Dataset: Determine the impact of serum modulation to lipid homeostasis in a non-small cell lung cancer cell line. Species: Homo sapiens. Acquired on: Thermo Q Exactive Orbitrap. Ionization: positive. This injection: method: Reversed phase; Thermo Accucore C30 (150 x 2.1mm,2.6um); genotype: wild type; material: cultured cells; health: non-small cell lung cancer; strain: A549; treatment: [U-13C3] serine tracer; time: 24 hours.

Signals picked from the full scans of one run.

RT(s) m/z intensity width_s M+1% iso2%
920 587.501 9.3e4 10 35 -
921 791.306 1.9e5 6 31 -
921 758.286 1.0e5 5 - -
921 582.544 1.6e5 12 36 -
924 891.513 1.4e5 9 63 -
925 886.559 7.9e5 6 47 18
927 397.146 5.5e5 62 - -
927 519.242 9.8e4 6 - -
928 836.543 1.8e5 12 - -
929 670.241 2.5e5 22 - -
929 692.521 1.6e5 16 51 -
931 774.280 2.7e5 6 - -
931 730.538 2.3e5 10 40 -
931 791.307 2.2e5 5 29 29
931 698.511 1.6e5 11 39 -
932 671.241 1.2e5 24 - -
934 661.527 2.1e5 10 39 -
936 388.357 9.3e4 7 - -
937 666.427 2.6e5 6 43 12
937 649.401 2.5e5 7 44 -
937 742.537 1.2e5 11 57 -
939 776.579 7.2e5 9 43 10
940 798.563 1.0e5 10 42 -
940 463.378 2.3e5 8 28 -
940 469.328 1.3e5 34 - -
940 774.564 9.6e4 13 43 -
941 485.360 1.5e5 7 40 -
941 739.505 9.4e4 7 58 -
941 725.508 9.2e4 11 - -
942 774.280 1.5e5 6 32 -
942 796.262 9.4e4 6 - -
943 791.307 2.8e5 6 33 -
944 686.182 6.5e5 21 - -
944 852.553 3.4e5 8 51 19
944 758.285 1.2e5 6 34 -
945 688.179 2.1e5 23 42 -
945 793.323 1.4e5 5 38 -
946 724.506 1.6e5 12 - -
947 886.558 5.5e5 8 50 18
947 876.289 1.3e5 8 36 -
947 862.558 1.2e5 19 - -
948 687.182 3.2e5 24 - -
948 701.429 2.8e5 12 42 -
948 874.274 2.5e5 8 34 -
948 447.346 2.3e5 42 - -
948 891.514 1.3e5 8 - -
948 891.300 1.0e5 8 - -
948 735.563 9.1e4 10 - -
950 626.215 1.8e5 22 - -
950 724.548 1.3e5 9 - -
950 719.569 1.3e5 13 - -
951 649.401 3.8e5 7 43 -
952 477.466 1.3e5 8 36 -
952 687.542 1.2e5 16 44 -
957 496.508 5.2e5 7 30 -
957 479.482 4.1e5 8 34 -
957 501.463 1.2e5 7 36 -
958 823.296 2.1e5 13 35 -
958 636.496 1.9e5 12 38 -
959 791.307 4.5e5 6 28 -
960 774.280 2.0e5 6 34 -
960 717.553 4.1e5 8 38 -
960 283.069 2.4e5 185 - -
961 647.421 5.0e5 6 42 10
961 703.409 9.2e4 6 - -
961 793.323 9.6e4 5 - -
962 828.553 4.9e5 10 52 -
962 758.285 1.1e5 6 - -
962 612.555 9.5e4 16 48 -
964 662.511 2.4e5 22 43 -
964 538.483 1.1e5 11 - -
964 566.455 2.9e5 12 32 -
964 566.552 2.3e5 11 41 -
964 549.524 1.4e5 8 36 -
964 584.523 9.2e4 21 - -
965 750.563 5.9e5 9 38 11
965 526.519 3.0e5 8 35 -
965 888.574 2.7e5 8 59 20
966 531.474 2.3e5 8 - -
966 509.492 1.3e5 8 - -
967 812.542 3.0e5 6 47 -
970 702.505 7.1e5 23 42 12
970 854.569 6.6e5 9 51 -
970 485.338 1.3e5 6 37 -
970 492.440 1.1e5 7 - -
971 668.464 3.0e5 7 43 16
971 736.490 1.3e5 7 55 24
971 464.409 1.2e5 6 - -
972 340.356 3.2e5 7 - -
972 722.531 1.1e5 11 51 -
973 878.568 3.4e5 9 62 25
974 596.560 1.1e5 9 - -
975 865.495 2.1e5 8 48 -
975 756.553 2.1e5 8 64 -
975 385.273 2.0e5 8 26 -
975 512.466 1.7e5 9 29 -
975 821.531 1.5e5 8 51 -
975 755.483 1.1e5 9 40 -
975 774.280 7.1e5 5 29 -
975 843.513 4.0e5 8 54 15
